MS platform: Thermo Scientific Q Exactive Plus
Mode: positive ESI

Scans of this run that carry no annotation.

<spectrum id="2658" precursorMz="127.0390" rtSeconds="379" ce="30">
<peak_mz>69.983 54.445 55.546 65.151 90.372 93.532 59.077 59.505</peak_mz>
<RelativeIntensity>999 739 729 704 693 639 631 616</RelativeIntensity>
</spectrum>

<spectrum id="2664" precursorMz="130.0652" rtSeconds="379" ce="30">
<peak_mz>67.951 97.424 67.947 63.561 86.496 121.564 63.832</peak_mz>
<RelativeIntensity>999 540 375 159 158 152 147</RelativeIntensity>
</spectrum>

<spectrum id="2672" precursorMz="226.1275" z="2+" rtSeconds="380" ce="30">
<peak_mz>86.990 85.029 330.228 58.996 162.112 105.001 109.065 114.091 81.070 68.908 109.101 60.081 270.170 57.070 69.070 199.020 288.181 331.231 55.055 244.154 230.139 97.424</peak_mz>
<RelativeIntensity>999 958 833 778 594 586 329 252 235 231 230 194 177 160 153 149 149 147 147 124 122 115</RelativeIntensity>
</spectrum>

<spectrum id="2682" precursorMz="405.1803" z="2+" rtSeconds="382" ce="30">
<peak_mz>133.061 86.097 72.081 118.086 87.055 229.118 245.078 677.300 88.039 296.196 447.137 155.118 246.146 273.072 289.031 183.112 187.089 362.160 261.036 334.054 771.980 74.024</peak_mz>
<RelativeIntensity>999 570 451 287 246 118 109 92 89 84 73 72 70 70 66 58 57 56 55 54 53 52</RelativeIntensity>
</spectrum>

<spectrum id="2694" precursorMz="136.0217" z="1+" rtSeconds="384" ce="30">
<peak_mz>68.158 136.022 97.427 97.422 93.641</peak_mz>
<RelativeIntensity>999 426 303 216 173</RelativeIntensity>
</spectrum>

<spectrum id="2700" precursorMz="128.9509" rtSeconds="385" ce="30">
<peak_mz>60.164 85.919 95.184 114.197</peak_mz>
<RelativeIntensity>999 965 902 895</RelativeIntensity>
</spectrum>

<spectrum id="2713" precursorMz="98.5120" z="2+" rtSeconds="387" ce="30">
<peak_mz>81.070 67.847 87.004 113.963 79.054 72.937 70.065 97.009 57.935 131.975 55.055 67.843 88.004 90.948 116.972 96.009 98.512 115.964 53.039 57.034 151.717 71.291</peak_mz>
<RelativeIntensity>999 379 287 243 200 187 182 177 169 169 154 143 124 109 104 100 90 79 78 71 65 65</RelativeIntensity>
</spectrum>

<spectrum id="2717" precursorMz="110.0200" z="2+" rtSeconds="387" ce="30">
<peak_mz>68.271 97.425 100.115 138.533 67.647 89.272</peak_mz>
<RelativeIntensity>999 527 194 174 170 144</RelativeIntensity>
</spectrum>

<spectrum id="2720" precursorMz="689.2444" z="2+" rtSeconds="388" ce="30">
<peak_mz>689.245 156.077 680.736 159.092 110.071 144.065 680.237 189.087 581.208 681.236 130.065 671.728 671.235 217.081 199.071 126.055 581.710 267.109 300.120 1161.388 1060.352 672.230</peak_mz>
<RelativeIntensity>999 607 418 398 393 348 310 296 287 247 229 227 224 168 165 157 138 107 105 102 99 79</RelativeIntensity>
</spectrum>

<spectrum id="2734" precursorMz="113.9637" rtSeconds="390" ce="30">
<peak_mz>67.762 97.425 67.766 82.327 59.090</peak_mz>
<RelativeIntensity>999 618 219 111 104</RelativeIntensity>
</spectrum>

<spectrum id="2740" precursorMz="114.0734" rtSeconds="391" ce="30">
<peak_mz>59.204 65.956 72.329 95.604 56.988 61.796</peak_mz>
<RelativeIntensity>999 953 929 927 751 736</RelativeIntensity>
</spectrum>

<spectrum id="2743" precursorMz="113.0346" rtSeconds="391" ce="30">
<peak_mz>97.424 93.535 91.739 58.080 87.569 50.347</peak_mz>
<RelativeIntensity>999 769 729 726 709 665</RelativeIntensity>
</spectrum>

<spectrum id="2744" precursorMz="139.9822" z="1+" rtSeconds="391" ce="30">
<peak_mz>116.966 139.981 69.896 124.409 56.092 93.396 56.313</peak_mz>
<RelativeIntensity>999 724 391 351 326 302 290</RelativeIntensity>
</spectrum>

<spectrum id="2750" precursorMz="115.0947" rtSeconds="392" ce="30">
<peak_mz>97.426 51.843 74.227 91.245</peak_mz>
<RelativeIntensity>999 218 189 186</RelativeIntensity>
</spectrum>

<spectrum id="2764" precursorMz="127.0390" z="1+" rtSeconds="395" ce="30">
<peak_mz>69.982 97.422 57.835 61.769 58.363 61.081</peak_mz>
<RelativeIntensity>999 756 501 494 475 446</RelativeIntensity>
</spectrum>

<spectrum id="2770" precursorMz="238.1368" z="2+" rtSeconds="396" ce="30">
<peak_mz>153.600 154.103 124.076 175.595 70.066 89.060 68.087 112.087 176.097 59.050 154.606 144.595 97.426 123.589 126.091 195.113 166.086 120.065 180.101 179.093 114.102 73.064</peak_mz>
<RelativeIntensity>999 278 154 113 112 99 97 60 59 56 55 54 51 48 44 43 42 40 38 35 35 28</RelativeIntensity>
</spectrum>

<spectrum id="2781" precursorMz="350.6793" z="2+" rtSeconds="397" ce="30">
<peak_mz>70.066 86.097 201.123 229.155 117.055 68.133 59.050 97.424 101.060 229.120 68.137 88.040 227.103 132.102 102.055 181.096 183.150 84.081 646.435 115.051 209.092 156.133</peak_mz>
<RelativeIntensity>999 726 542 366 350 191 140 130 105 96 92 88 79 69 65 64 64 56 55 55 53 52</RelativeIntensity>
</spectrum>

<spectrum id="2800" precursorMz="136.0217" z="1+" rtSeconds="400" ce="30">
<peak_mz>136.021 122.717 76.428 98.096</peak_mz>
<RelativeIntensity>999 469 377 371</RelativeIntensity>
</spectrum>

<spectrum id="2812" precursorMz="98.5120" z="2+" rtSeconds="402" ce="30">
<peak_mz>81.070 67.846 87.004 79.055 70.066 113.964 98.512 72.938 55.055 57.935 96.009 131.975 53.039 97.010 71.050 51.362 54.927 108.037 165.805 76.318 64.625 86.177</peak_mz>
<RelativeIntensity>999 540 338 288 223 213 165 156 142 138 135 129 105 99 84 67 64 64 64 64 63 63</RelativeIntensity>
</spectrum>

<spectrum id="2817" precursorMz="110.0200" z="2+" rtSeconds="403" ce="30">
<peak_mz>70.194 87.594 126.127 77.147 75.981 116.853</peak_mz>
<RelativeIntensity>999 653 644 627 613 547</RelativeIntensity>
</spectrum>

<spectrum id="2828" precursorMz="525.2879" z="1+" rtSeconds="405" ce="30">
<peak_mz>525.288 58.366 58.362 70.066 69.204 472.426</peak_mz>
<RelativeIntensity>999 52 18 13 11 6</RelativeIntensity>
</spectrum>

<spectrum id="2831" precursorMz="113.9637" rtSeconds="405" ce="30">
<peak_mz>67.862 97.424 82.768 81.546 82.445 78.036 60.119 54.494</peak_mz>
<RelativeIntensity>999 473 119 114 112 102 97 93</RelativeIntensity>
</spectrum>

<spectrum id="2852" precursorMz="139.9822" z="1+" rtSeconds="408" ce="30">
<peak_mz>139.982 116.966 67.912 97.852</peak_mz>
<RelativeIntensity>999 788 465 447</RelativeIntensity>
</spectrum>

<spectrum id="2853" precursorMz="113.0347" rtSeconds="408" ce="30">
<peak_mz>65.621 78.510 97.426</peak_mz>
<RelativeIntensity>999 940 921</RelativeIntensity>
</spectrum>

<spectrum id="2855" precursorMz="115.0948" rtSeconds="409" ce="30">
<peak_mz>70.464 88.436 88.155 50.889 51.525</peak_mz>
<RelativeIntensity>999 911 856 839 819</RelativeIntensity>
</spectrum>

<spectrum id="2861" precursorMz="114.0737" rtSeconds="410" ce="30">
<peak_mz>81.759 72.554 68.486 65.158</peak_mz>
<RelativeIntensity>999 970 944 817</RelativeIntensity>
</spectrum>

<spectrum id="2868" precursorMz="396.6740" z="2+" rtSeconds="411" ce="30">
<peak_mz>120.065 302.114 102.055 74.060 86.097 84.045 274.119 180.066 143.045 187.087 284.102 279.098 132.081 231.098 68.649 213.087 159.092 56.050 387.668 68.653 130.065 97.425</peak_mz>
<RelativeIntensity>999 595 571 561 509 458 438 376 210 201 200 184 176 167 163 161 153 147 146 144 144 142</RelativeIntensity>
</spectrum>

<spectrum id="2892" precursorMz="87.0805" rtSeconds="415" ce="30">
<peak_mz>70.066 69.070 59.050 87.080 71.013</peak_mz>
<RelativeIntensity>999 539 318 201 163</RelativeIntensity>
</spectrum>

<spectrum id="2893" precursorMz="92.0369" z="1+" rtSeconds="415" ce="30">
<peak_mz>89.002 52.019 60.088 73.932</peak_mz>
<RelativeIntensity>999 613 388 352</RelativeIntensity>
</spectrum>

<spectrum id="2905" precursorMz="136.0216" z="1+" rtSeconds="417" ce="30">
<peak_mz>136.022 78.040 107.294 77.932 55.188 85.730</peak_mz>
<RelativeIntensity>999 533 518 504 497 485</RelativeIntensity>
</spectrum>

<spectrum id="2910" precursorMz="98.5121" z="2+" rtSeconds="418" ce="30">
<peak_mz>81.070 87.004 113.964 79.054 57.935 68.813 131.974 55.055 71.050 116.994 70.066 72.938 90.947 115.964 96.009 88.004 192.357 101.582 90.049 97.009 185.441 82.131</peak_mz>
<RelativeIntensity>999 502 267 243 214 205 187 177 119 106 105 105 97 96 91 74 69 64 64 64 60 60</RelativeIntensity>
</spectrum>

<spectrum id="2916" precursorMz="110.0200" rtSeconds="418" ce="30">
<peak_mz>67.845 97.424 53.884 70.955 92.092</peak_mz>
<RelativeIntensity>999 495 119 113 107</RelativeIntensity>
</spectrum>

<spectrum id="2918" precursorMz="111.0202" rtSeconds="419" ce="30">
<peak_mz>97.691 97.426 56.812 56.132 68.714</peak_mz>
<RelativeIntensity>999 958 824 809 785</RelativeIntensity>
</spectrum>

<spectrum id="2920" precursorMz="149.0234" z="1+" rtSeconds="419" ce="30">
<peak_mz>149.023 121.029</peak_mz>
<RelativeIntensity>999 290</RelativeIntensity>
</spectrum>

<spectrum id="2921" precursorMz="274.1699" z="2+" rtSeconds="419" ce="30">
<peak_mz>89.060 133.086 73.029 102.067 80.055 177.112 124.081 87.044 58.042 155.099 86.096 221.139 70.167 505.300 167.764 70.066 123.101 122.848 107.606 123.640 83.172</peak_mz>
<RelativeIntensity>999 410 318 153 141 109 99 75 56 55 53 49 47 46 46 44 42 35 34 34 34</RelativeIntensity>
</spectrum>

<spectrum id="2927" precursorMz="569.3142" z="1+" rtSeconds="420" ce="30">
<peak_mz>569.314 70.066 129.102</peak_mz>
<RelativeIntensity>999 6 6</RelativeIntensity>
</spectrum>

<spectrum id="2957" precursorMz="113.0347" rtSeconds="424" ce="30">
<peak_mz>108.938</peak_mz>
<RelativeIntensity>999</RelativeIntensity>
</spectrum>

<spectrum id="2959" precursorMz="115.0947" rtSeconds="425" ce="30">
<peak_mz>70.464 73.886 103.020 50.282 64.806 108.382</peak_mz>
<RelativeIntensity>999 690 668 639 588 546</RelativeIntensity>
</spectrum>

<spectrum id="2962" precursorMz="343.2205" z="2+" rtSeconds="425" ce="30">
<peak_mz>87.044 167.070 89.060 133.086 209.081 86.097 68.552 177.112 131.070 325.702 185.164 97.427 213.160 80.055 70.066 97.422 327.201 73.029 177.054 72.081 107.049 59.050</peak_mz>
<RelativeIntensity>999 685 492 372 228 168 155 107 99 79 78 72 71 69 64 60 57 53 51 51 48 48</RelativeIntensity>
</spectrum>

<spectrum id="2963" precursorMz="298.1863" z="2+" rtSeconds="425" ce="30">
<peak_mz>89.060 133.086 87.044 103.039 134.089 240.471 334.441 432.706 480.323 78.459 191.554 213.773 221.097 99.177 74.056 106.630 70.353</peak_mz>
<RelativeIntensity>999 583 419 275 173 164 159 157 155 155 154 150 147 146 141 139 134</RelativeIntensity>
</spectrum>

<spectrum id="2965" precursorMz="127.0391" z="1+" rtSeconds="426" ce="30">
<peak_mz>58.861 61.539 77.640 53.657 69.579</peak_mz>
<RelativeIntensity>999 979 936 893 868</RelativeIntensity>
</spectrum>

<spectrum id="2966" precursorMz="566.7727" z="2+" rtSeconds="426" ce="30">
<peak_mz>187.108 718.326 215.103 215.139 298.142 397.209 89.060 115.087 173.129 719.326 316.152 97.424 142.087 918.433 504.194 133.086 549.337 245.078 201.123 171.059 188.110 86.097</peak_mz>
<RelativeIntensity>999 401 315 216 202 194 184 182 173 137 137 137 133 122 116 114 106 91 90 80 78 75</RelativeIntensity>
</spectrum>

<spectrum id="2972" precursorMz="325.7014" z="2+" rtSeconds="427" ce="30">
<peak_mz>87.044 89.060 133.086 98.984 59.050 177.112 73.029 131.070 113.060 80.055 101.060 174.992 102.067 155.099 167.070 93.037 69.982 97.425 103.039 107.070 297.029 84.604</peak_mz>
<RelativeIntensity>999 646 325 229 116 106 90 88 72 70 70 67 42 40 38 36 35 32 31 29 29 28</RelativeIntensity>
</spectrum>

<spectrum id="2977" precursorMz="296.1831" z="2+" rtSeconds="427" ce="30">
<peak_mz>89.060 133.086 73.029 67.986 177.112 80.055 102.068 97.427 87.044 124.081 58.042 155.099 107.071 283.176 146.094 90.063 221.139 170.486 130.086 164.105 59.050 111.074</peak_mz>
<RelativeIntensity>999 457 196 173 165 129 118 73 71 69 67 67 56 34 34 29 27 26 25 25 24 23</RelativeIntensity>
</spectrum>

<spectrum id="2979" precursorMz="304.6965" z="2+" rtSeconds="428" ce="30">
<peak_mz>89.060 133.086 177.112 73.029 80.055 102.068 155.099 221.139 181.105 180.101 84.045 124.081 459.278 87.044 146.094 415.255 199.125 283.177 199.626 111.117 130.087 103.039</peak_mz>
<RelativeIntensity>999 542 221 139 114 109 90 81 75 67 65 64 50 50 46 42 41 41 37 36 36 35</RelativeIntensity>
</spectrum>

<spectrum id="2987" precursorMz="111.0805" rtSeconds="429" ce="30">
<peak_mz>69.272 97.425 75.301 75.878 57.410 64.647</peak_mz>
<RelativeIntensity>999 648 427 404 388 377</RelativeIntensity>
</spectrum>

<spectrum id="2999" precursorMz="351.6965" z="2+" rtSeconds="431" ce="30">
<peak_mz>70.066 215.139 129.102 72.081 84.081 219.079 171.076 488.251 456.317 88.039 86.096 101.060 470.239 56.050 104.053 112.076 118.086 153.065 203.997 71.069 70.592 154.024</peak_mz>
<RelativeIntensity>999 311 300 205 183 164 160 157 123 106 93 71 67 63 58 46 44 33 31 29 29 28</RelativeIntensity>
</spectrum>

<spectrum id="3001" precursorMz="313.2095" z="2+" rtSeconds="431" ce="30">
<peak_mz>89.060 133.086 177.112 296.183 221.139 199.125 120.081 80.055 155.099 102.067 415.253 459.283 73.029 296.685 124.081 87.044 371.227 243.151 274.169 199.627 327.201 503.302</peak_mz>
<RelativeIntensity>999 649 395 346 165 163 162 126 121 115 102 100 94 84 68 65 54 53 41 39 35 34</RelativeIntensity>
</spectrum>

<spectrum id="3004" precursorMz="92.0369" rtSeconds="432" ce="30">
<peak_mz>89.002 52.019 59.931 62.987</peak_mz>
<RelativeIntensity>999 434 337 246</RelativeIntensity>
</spectrum>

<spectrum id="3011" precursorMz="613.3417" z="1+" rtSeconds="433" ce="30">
<peak_mz>613.340 68.149 68.145 70.065 596.368</peak_mz>
<RelativeIntensity>999 51 18 7 6</RelativeIntensity>
</spectrum>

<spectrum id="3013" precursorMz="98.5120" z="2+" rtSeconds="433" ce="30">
<peak_mz>81.070 87.004 79.054 113.964 72.938 55.055 57.935 131.975 97.010 88.004 70.065 98.512 115.964 116.972 53.039 96.009 91.387 62.263 90.948 85.371 63.847 68.971</peak_mz>
<RelativeIntensity>999 265 221 220 208 144 143 140 124 122 114 93 85 81 70 66 65 61 60 59 55 52</RelativeIntensity>
</spectrum>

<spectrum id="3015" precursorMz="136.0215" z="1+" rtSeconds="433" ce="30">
<peak_mz>136.021 70.058 75.601 89.719 61.598 70.689 73.842</peak_mz>
<RelativeIntensity>999 364 355 346 329 322 321</RelativeIntensity>
</spectrum>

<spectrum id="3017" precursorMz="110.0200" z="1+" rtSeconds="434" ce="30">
<peak_mz>67.755 97.426 86.926 63.998</peak_mz>
<RelativeIntensity>999 523 101 100</RelativeIntensity>
</spectrum>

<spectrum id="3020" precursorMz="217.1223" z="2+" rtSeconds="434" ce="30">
<peak_mz>85.029 86.990 58.996 162.113 312.216 105.001 81.070 109.065 270.171 109.101 129.070 68.507 69.070 313.220 97.425 68.503 166.988 60.081 55.055 87.044 208.014 258.170</peak_mz>
<RelativeIntensity>999 567 532 450 443 325 223 199 166 150 126 121 120 118 117 107 105 105 98 97 95 91</RelativeIntensity>
</spectrum>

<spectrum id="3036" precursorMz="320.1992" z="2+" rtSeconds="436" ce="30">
<peak_mz>89.060 133.086 87.044 103.039 68.157 177.112 206.115 303.173 73.029 68.153 131.070 228.129 97.423 473.257 80.055 70.065 103.076 415.252 285.123 109.057 59.050 269.303</peak_mz>
<RelativeIntensity>999 512 466 417 201 168 161 155 138 135 124 111 104 99 92 86 81 67 62 59 55 53</RelativeIntensity>
</spectrum>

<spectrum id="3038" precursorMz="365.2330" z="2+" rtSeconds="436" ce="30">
<peak_mz>87.044 89.060 133.086 347.714 177.112 131.070 73.029 221.139 102.067 228.644 199.126 68.860 97.424 80.055 459.277 68.863 175.097 59.050 348.215 296.181 113.060 134.101</peak_mz>
<RelativeIntensity>999 586 331 147 100 95 87 62 59 58 54 54 53 52 52 51 46 44 43 36 35 34</RelativeIntensity>
</spectrum>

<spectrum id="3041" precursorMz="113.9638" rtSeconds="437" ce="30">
<peak_mz>68.373 97.424 82.518 62.127 74.658</peak_mz>
<RelativeIntensity>999 710 220 195 182</RelativeIntensity>
</spectrum>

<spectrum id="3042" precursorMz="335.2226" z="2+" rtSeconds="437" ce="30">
<peak_mz>89.060 133.086 318.197 177.113 97.426 221.139 73.029 80.055 102.068 199.125 87.044 459.280 164.104 503.301 120.080 212.093 355.488 289.205 90.063 155.600 283.175 208.532</peak_mz>
<RelativeIntensity>999 606 342 220 177 163 140 129 125 118 93 66 56 55 53 52 47 47 46 41 41 40</RelativeIntensity>
</spectrum>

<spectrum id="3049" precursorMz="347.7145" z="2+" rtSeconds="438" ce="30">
<peak_mz>87.044 89.060 133.086 177.112 68.525 131.070 73.029 80.055 102.068 221.138 113.060 175.097 59.050 459.277 88.047 97.427 70.066 199.125 73.065 97.421 155.099 219.124</peak_mz>
<RelativeIntensity>999 610 272 134 82 78 70 48 48 47 44 38 35 34 33 33 30 28 28 27 26 24</RelativeIntensity>
</spectrum>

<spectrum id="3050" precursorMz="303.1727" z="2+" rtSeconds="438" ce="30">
<peak_mz>89.060 133.086 87.044 103.039 180.102 177.112 73.029 97.425 131.070 109.057 129.055 80.055 191.091 59.050 184.102 147.066 102.068 235.117 103.075 162.089 124.075 163.097</peak_mz>
<RelativeIntensity>999 509 461 364 278 186 167 163 111 108 104 89 80 78 74 58 56 54 51 46 45 44</RelativeIntensity>
</spectrum>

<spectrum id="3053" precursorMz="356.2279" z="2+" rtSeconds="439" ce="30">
<peak_mz>87.044 339.202 89.060 101.060 133.086 67.982 59.050 103.039 356.229 97.424 131.070 340.208 219.123 175.097 177.112 263.150 103.075 221.138 88.048 73.029 199.125 233.717</peak_mz>
<RelativeIntensity>999 191 146 95 89 57 45 31 31 28 28 26 25 25 22 18 17 15 14 14 13 10</RelativeIntensity>
</spectrum>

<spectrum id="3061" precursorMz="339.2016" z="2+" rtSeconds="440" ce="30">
<peak_mz>87.044 89.060 70.066 133.086 235.107 101.060 73.029 72.081 263.102 217.118 102.067 80.055 199.107 59.050 131.070 177.112 120.081 182.082 120.065 164.071 155.099 362.172</peak_mz>
<RelativeIntensity>999 395 310 238 169 125 104 95 94 93 90 78 78 77 69 68 57 56 44 42 36 35</RelativeIntensity>
</spectrum>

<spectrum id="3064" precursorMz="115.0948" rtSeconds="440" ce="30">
<peak_mz>70.441 90.446 97.470 56.068</peak_mz>
<RelativeIntensity>999 605 534 490</RelativeIntensity>
</spectrum>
